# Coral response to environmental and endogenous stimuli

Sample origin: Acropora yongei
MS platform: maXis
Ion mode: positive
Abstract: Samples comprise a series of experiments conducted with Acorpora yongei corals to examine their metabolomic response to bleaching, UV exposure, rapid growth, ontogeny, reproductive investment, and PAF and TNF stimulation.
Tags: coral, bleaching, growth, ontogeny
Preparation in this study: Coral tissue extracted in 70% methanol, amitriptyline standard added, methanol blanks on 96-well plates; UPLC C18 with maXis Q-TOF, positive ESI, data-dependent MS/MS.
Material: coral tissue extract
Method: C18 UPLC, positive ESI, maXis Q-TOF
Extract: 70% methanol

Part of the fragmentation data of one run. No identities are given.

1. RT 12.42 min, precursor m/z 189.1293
117.0809 13
118.0757 15
134.1109 76
145.0913 18
146.1144 17
149.1346 100
160.1113 14
160.1319 15
173.1234 15
174.1470 16

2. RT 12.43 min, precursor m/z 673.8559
158.9800 32
163.0179 20
163.9518 17
200.9697 53
226.9719 100
242.9529 17
265.9838 38
332.3369 20
336.9569 72
420.9194 28

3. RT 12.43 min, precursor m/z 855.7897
158.9783 23
226.9732 100
228.9796 20
294.9619 28
333.9825 26
362.9665 38
430.9520 28
447.9443 23
582.9119 25
648.0153 22

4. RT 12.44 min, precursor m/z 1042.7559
226.9647 100
362.9532 23
430.9387 57
498.9279 28
566.9274 45
568.9303 16
634.9199 66
635.9177 24
702.9141 37
770.8867 59

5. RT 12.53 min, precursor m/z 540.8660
129.9741 22
134.9933 18
158.9500 28
174.9265 17
191.1716 21
197.9584 25
200.9339 100
334.9000 20
336.9316 16
539.2950 18

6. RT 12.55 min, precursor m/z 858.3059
158.9607 30
226.9491 100
265.9608 33
362.9197 27
430.9170 34
447.8982 21
540.9138 23
583.8831 41
702.8534 24
838.8362 22

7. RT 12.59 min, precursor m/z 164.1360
106.0624 7
106.0829 9
120.0808 36
121.0875 16
122.0967 10
134.0967 75
135.1042 100
136.1065 9
148.1105 23
149.1227 16

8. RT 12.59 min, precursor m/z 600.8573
158.9660 24
226.9525 100
227.9562 11
294.9391 15
322.1641 10
362.9265 50
396.8972 12
430.9172 40
498.9025 13
566.9080 14

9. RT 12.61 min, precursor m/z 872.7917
158.9635 40
226.9507 100
294.9393 18
362.9216 30
430.9174 31
432.9211 31
498.8998 31
566.8861 30
597.8716 19
770.8646 20

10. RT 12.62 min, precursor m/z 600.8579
158.9626 29
226.9531 100
227.9611 13
294.9404 15
327.0410 13
362.9268 60
363.0049 20
430.9145 89
431.9238 17
498.9039 31

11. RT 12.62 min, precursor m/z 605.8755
129.9871 20
200.9493 100
201.9670 12
226.9508 43
265.9617 41
294.9301 12
388.8977 13
521.3737 14
535.8923 14
603.4077 13

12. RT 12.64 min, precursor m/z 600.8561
158.9651 47
226.9519 100
279.1525 10
294.9438 23
319.1560 9
362.9224 18
430.9182 14
475.3308 10
531.4730 9
543.2740 10

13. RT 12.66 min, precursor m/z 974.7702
158.9618 18
226.9496 58
294.9413 13
362.9294 29
430.9129 100
498.8976 46
566.8885 75
634.8755 24
702.8553 24
770.8477 16

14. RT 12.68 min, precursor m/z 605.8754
123.0390 17
129.9862 18
130.9914 15
200.9512 100
226.9499 45
265.9598 38
267.9634 15
277.1397 15
336.9252 18
469.2388 14

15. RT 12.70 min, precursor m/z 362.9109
90.9758 40
92.9756 19
158.9640 100
162.0173 17
226.9522 43
230.0562 47
231.0712 17
232.0542 18
240.0573 35
315.1215 18

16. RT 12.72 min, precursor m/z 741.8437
129.9890 22
158.9604 33
200.9534 38
226.9482 100
265.9600 70
336.9333 36
362.9307 79
404.9058 38
472.9005 28
566.8833 42

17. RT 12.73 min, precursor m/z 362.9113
101.0721 15
148.1060 19
158.9623 100
226.9510 50
230.0620 32
232.0557 24
240.0684 18
242.0563 23
244.0222 17
361.3711 15

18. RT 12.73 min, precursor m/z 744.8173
200.9482 25
226.9495 100
265.9597 42
336.9265 42
401.9328 39
430.9128 31
469.9305 28
472.9068 51
540.8940 31
741.6476 23

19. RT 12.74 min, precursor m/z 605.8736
129.9862 23
197.0330 16
197.9756 16
200.9525 81
201.9521 17
226.9522 60
240.0591 18
265.9627 100
336.9281 33
362.9371 18

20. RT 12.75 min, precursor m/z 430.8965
90.9788 16
90.9935 6
123.0478 6
150.1330 6
158.9724 100
159.9753 5
164.1455 5
176.9849 5
226.9633 27
362.2410 6

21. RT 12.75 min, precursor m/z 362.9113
90.9812 20
123.0500 19
149.1276 25
158.9722 100
226.9613 30
230.0698 21
232.0697 31
242.0649 17
244.0998 26
346.2398 18

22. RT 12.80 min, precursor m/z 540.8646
135.0348 14
158.9946 25
198.0154 23
200.9914 100
202.0002 13
203.0341 14
226.9965 40
259.1598 14
271.0295 18
271.1049 13

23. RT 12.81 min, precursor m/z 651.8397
158.9944 28
226.9955 100
228.0003 25
242.9701 37
246.0237 17
295.0123 16
310.9651 18
362.9973 22
430.9943 21
620.5208 17

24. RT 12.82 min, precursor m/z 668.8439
158.9956 20
226.9938 100
295.0034 13
362.9970 30
430.9973 49
432.0106 16
499.0043 14
567.0039 21
634.9952 12
635.9919 12

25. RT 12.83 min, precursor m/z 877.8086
158.9968 23
226.9969 100
266.0173 42
362.9945 29
404.9949 24
431.0013 41
468.3979 23
472.9993 46
538.0203 33
608.9929 23

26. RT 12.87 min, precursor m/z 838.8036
158.9946 15
226.9963 76
228.9963 9
294.9966 19
363.0001 54
364.0056 8
431.0024 100
499.0042 30
567.0099 11
634.9921 12

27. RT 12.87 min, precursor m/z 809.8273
150.1596 39
158.9987 26
200.9951 21
226.9977 100
266.0152 25
267.0209 26
336.9923 27
362.9967 25
404.9947 34
567.0010 20

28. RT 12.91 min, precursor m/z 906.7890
158.9609 15
226.9492 90
294.9389 13
362.9258 75
430.9152 100
431.9131 17
498.8990 53
566.8891 33
634.8843 24
702.8566 19

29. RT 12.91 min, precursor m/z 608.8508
200.9507 100
226.9490 74
265.9591 19
270.9774 24
294.9434 20
336.9267 56
378.9070 18
404.9149 28
430.9132 18
576.3902 22

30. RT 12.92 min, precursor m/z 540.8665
129.9866 15
158.9629 30
197.9747 28
200.9517 100
201.9573 17
226.9489 30
266.9636 20
376.9552 16
397.1570 17
404.1080 17

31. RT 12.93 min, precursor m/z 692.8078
142.1576 21
158.9626 49
216.9227 65
226.9524 100
230.9274 22
285.9623 20
294.9389 24
336.9125 22
352.8981 29
474.9408 21

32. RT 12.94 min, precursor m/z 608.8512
106.9491 10
137.0085 10
158.9629 36
200.9508 100
226.9499 32
265.9611 15
328.2203 10
336.9222 18
362.9250 21
404.9404 10

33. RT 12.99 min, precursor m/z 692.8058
158.9616 15
200.9484 19
216.9217 20
226.9507 100
284.9128 12
294.9415 13
336.9250 29
352.8999 15
362.9325 12
363.9279 12

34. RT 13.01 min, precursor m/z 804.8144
158.9665 18
226.9508 100
227.9573 10
245.9276 10
362.9274 28
363.9240 16
430.9113 55
498.8969 18
531.9102 11
634.8737 19

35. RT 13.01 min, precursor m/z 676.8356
200.9536 31
226.9518 57
265.9612 41
336.9240 64
362.9279 31
378.9098 26
404.9077 100
407.2459 20
472.9005 84
473.9145 20

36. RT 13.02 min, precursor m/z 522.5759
158.9605 82
197.9832 49
200.9492 57
201.9541 51
226.9530 100
254.9377 58
293.1682 57
298.8995 55
299.9162 52
520.5381 57

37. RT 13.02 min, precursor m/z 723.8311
158.9628 33
177.0876 24
226.9498 100
227.9472 29
265.9680 45
362.9199 45
430.9145 49
447.9137 24
608.8808 52
634.8731 30

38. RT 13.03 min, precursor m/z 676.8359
158.9562 26
200.9522 37
226.9525 61
336.9255 100
362.9179 33
401.9436 27
404.9065 43
430.9012 25
447.8957 28
472.8994 43

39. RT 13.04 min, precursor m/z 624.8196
158.9614 31
200.9501 74
216.9198 37
226.9481 100
265.9599 14
300.9163 14
311.1482 15
336.9329 26
337.9143 16
364.9381 19

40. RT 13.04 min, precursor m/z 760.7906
158.9661 25
200.9522 28
226.9493 100
294.9279 27
304.1945 19
336.9309 44
352.8931 64
354.8935 32
420.8826 33
430.9145 32

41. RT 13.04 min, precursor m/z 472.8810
158.9627 41
181.1332 31
200.9490 100
226.9513 45
230.1200 31
244.9764 33
267.0125 28
353.1315 32
430.3317 32
471.3253 33

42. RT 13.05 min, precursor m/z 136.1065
91.0542 5
94.0659 6
104.0488 5
106.0654 11
118.0620 5
120.0801 44
121.0880 100
122.0898 21
134.0970 18
136.1105 31

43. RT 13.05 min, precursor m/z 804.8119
158.9626 20
226.9498 100
362.9249 40
430.9069 43
498.9004 32
566.8840 25
634.8819 22
702.8578 26
702.9389 16
802.5024 12

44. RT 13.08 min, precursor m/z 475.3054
135.0014 80
158.9609 45
200.9513 100
203.0638 39
226.9464 86
242.9369 52
265.1032 45
457.2991 36
458.7984 34
473.3067 33

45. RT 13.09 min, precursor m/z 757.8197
158.9619 28
226.9493 100
362.9269 25
420.8792 26
430.9108 89
472.9011 22
488.8732 35
540.8814 23
556.8655 25
605.9082 28

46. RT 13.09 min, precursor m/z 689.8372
158.9605 42
226.9494 100
294.9395 33
336.9206 33
352.8932 41
362.9231 81
420.8819 32
430.9144 30
540.8817 30
676.8513 34

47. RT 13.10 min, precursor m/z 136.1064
93.0634 5
106.0654 31
107.0680 8
107.0924 6
118.0663 9
119.0731 9
120.0803 47
121.0876 100
122.0933 11
134.0950 6

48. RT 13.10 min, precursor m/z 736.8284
158.9625 26
226.9493 100
227.9533 13
362.9234 48
430.9067 35
498.9026 17
566.8824 25
634.8696 25
702.8488 15
702.8691 14

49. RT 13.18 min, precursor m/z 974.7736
158.9641 21
226.9508 100
362.9268 44
430.9137 100
431.9117 12
498.9002 46
566.8877 76
634.8764 37
702.8586 21
770.8534 26

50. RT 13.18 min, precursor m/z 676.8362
158.9615 10
200.9523 100
226.9504 38
242.9266 11
336.9239 61
362.9211 10
363.9278 9
404.9140 11
430.9148 17
446.8966 10

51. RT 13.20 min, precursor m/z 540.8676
158.9646 11
181.0746 7
200.9503 100
201.9517 11
226.9503 23
242.9251 9
242.9812 7
244.9302 7
246.9496 10
262.2508 6

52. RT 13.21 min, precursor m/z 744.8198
226.9496 68
336.9255 45
362.9234 20
404.9119 30
430.9133 37
472.9001 100
473.9034 30
540.8826 95
566.8998 22
608.8778 25

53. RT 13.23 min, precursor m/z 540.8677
106.9586 13
158.9788 20
174.9645 11
200.9725 100
220.9590 13
226.9747 25
288.9504 13
301.2398 10
336.9723 13
508.8466 10

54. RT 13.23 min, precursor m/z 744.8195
158.9800 32
200.9759 100
226.9750 77
268.9772 22
304.9334 20
336.9603 85
362.9694 53
404.9593 63
430.9676 28
498.9641 30

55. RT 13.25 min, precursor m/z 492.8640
90.9876 11
132.1180 8
158.9814 14
200.9694 16
218.9426 17
220.9589 100
226.9771 22
288.9532 49
342.9097 10
491.3523 22

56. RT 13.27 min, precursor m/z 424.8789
90.9769 18
97.1042 18
158.9669 15
194.9377 15
220.9322 100
238.1510 22
262.9156 15
276.8753 15
348.8972 15
383.0973 18

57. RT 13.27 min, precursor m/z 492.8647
158.9643 13
191.0478 14
220.9333 100
224.9337 13
288.9200 78
298.9254 14
304.9078 17
310.8091 13
465.2563 12
490.8797 15

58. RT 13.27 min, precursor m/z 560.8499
158.9639 20
159.9671 15
216.9360 14
220.9346 68
247.9456 15
288.9224 100
290.9246 16
356.9091 16
418.8851 18
444.8399 18

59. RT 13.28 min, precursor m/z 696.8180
135.1145 15
158.9650 28
200.9523 15
226.9517 43
246.9375 16
288.9212 100
422.8238 16
426.9055 18
465.1662 17
486.8591 22

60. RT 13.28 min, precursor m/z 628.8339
158.9605 15
202.9544 12
220.9359 12
226.9523 22
243.9319 12
288.9222 100
356.8965 12
362.9426 14
422.8593 12
448.8692 15

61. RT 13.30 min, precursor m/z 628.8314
158.9621 43
194.9388 20
200.9573 24
220.9259 32
226.9453 19
288.9194 100
289.9376 30
308.8959 20
360.9352 19
477.8312 20
